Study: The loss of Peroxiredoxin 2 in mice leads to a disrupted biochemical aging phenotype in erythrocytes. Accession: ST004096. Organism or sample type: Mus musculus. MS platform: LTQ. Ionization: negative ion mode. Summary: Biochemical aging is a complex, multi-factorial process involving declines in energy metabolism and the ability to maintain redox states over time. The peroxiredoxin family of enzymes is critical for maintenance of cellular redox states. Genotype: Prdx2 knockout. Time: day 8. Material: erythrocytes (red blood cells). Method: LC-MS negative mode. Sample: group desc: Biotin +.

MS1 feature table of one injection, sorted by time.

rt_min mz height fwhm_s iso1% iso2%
4.35 671.2 1.6e3 4 - -
4.35 508.6 1.5e3 6 - -
4.35 358.1 1.5e3 3 - -
4.35 292.1 1.4e3 3 - -
4.35 261.3 6.0e3 3 - -
4.35 618.8 3.1e3 3 33 25
4.35 356.1 2.4e3 7 - -
4.35 303.3 2.0e3 26 - -
4.35 540.5 1.7e3 10 - -
4.35 376.7 1.6e3 14 - -
4.35 582.7 1.5e3 1 - -
4.35 436.6 1.5e3 9 - -
4.35 433.4 1.3e3 4 - -
4.35 371.6 1.3e3 7 - -
4.36 534.3 3.1e3 2 - -
4.36 399.2 2.9e3 4 - -
4.36 248.1 2.4e3 2 - -
4.36 502.6 2.4e3 8 - -
4.36 226.2 2.1e3 19 - -
4.36 515.3 1.8e3 4 - -
4.36 617.7 1.7e3 3 - -
4.36 350.3 1.7e3 2 - -
4.36 487.7 1.3e3 4 - -
4.37 456.6 2.0e3 5 - -
4.37 641.1 1.4e3 4 - -
4.38 228.3 7.2e3 18 - -
4.38 259.1 2.8e3 4 - -
4.38 274.1 2.4e3 3 - -
4.38 369.1 2.0e3 7 - -
4.38 702.1 1.8e3 2 - -
4.38 331.5 1.8e3 11 - -
4.38 501.1 1.4e3 4 - -
4.38 623.4 1.4e3 4 - -
4.38 385.1 1.9e3 7 - -
4.38 439.1 1.8e3 3 - -
4.38 468.7 1.8e3 3 - -
4.38 554.3 1.7e3 5 - -
4.38 670.3 1.3e3 4 - -
4.39 356.7 6.4e3 5 - -
4.39 463.4 2.1e3 4 - -
4.39 557.8 1.7e3 6 - -
4.39 765.5 1.7e3 2 - -
4.39 399.7 1.6e3 7 - -
4.39 420.5 1.5e3 7 - -
4.39 518.3 1.4e3 3 - -
4.39 307.2 1.4e3 7 - -
4.39 446.9 1.4e3 14 - -
4.39 614.7 1.4e3 2 - -
4.40 313.1 6.0e3 5 - -
4.40 374.8 4.4e3 3 - -
4.40 344.9 2.6e3 3 - -
4.40 429.1 2.4e3 3 - -
4.40 490.9 1.6e3 4 - -
4.40 323.2 1.5e3 4 - -
4.40 405.5 1.5e3 5 - -
4.40 568.5 1.4e3 13 - -
4.40 316.0 1.4e3 3 - -
4.40 474.7 1.3e3 4 - -
4.41 252.0 2.3e3 2 - -
4.41 674.4 1.7e3 2 - -
4.41 493.4 1.6e3 6 - -
4.41 403.0 1.5e3 13 - -
4.41 342.6 1.5e3 9 - -
4.41 560.2 1.5e3 3 - -
4.41 590.6 1.4e3 6 - -
4.41 335.6 1.3e3 12 - -
4.41 423.3 2.0e3 3 - -
4.41 374.0 2.0e3 5 - -
4.41 478.0 2.0e3 2 - -
4.41 414.7 1.9e3 3 - -
4.41 347.1 1.7e3 4 - -
4.41 368.3 1.6e3 3 - -
4.41 386.0 1.4e3 7 - -
4.41 612.6 1.4e3 3 - -
4.41 510.6 1.4e3 5 - -
4.41 613.8 1.3e3 5 - -
4.41 412.4 1.3e3 3 - -
4.42 506.9 2.0e3 7 - -
4.42 410.5 1.9e3 4 - -
4.42 577.5 1.6e3 3 - -
4.42 305.4 1.5e3 9 - -
4.42 349.3 1.4e3 13 - -
4.42 415.6 1.4e3 3 - -
4.42 520.8 1.4e3 4 - -
4.42 609.7 1.4e3 3 - -
4.42 481.7 1.3e3 6 - -
4.43 206.3 5.0e3 3 - -
4.43 442.9 2.5e3 7 - -
4.43 363.2 2.0e3 5 - -
4.43 432.8 1.9e3 9 - -
4.43 361.1 1.9e3 3 - -
4.43 224.1 1.8e3 7 - -
4.43 455.2 1.6e3 3 - -
4.43 382.3 1.5e3 3 - -
4.43 482.7 1.4e3 5 - -
4.43 289.0 1.4e3 10 - -
4.44 156.5 4.7e3 4 - -
4.44 302.5 2.2e3 7 - -
4.44 437.5 1.9e3 2 - -
4.44 501.7 1.8e3 3 - -
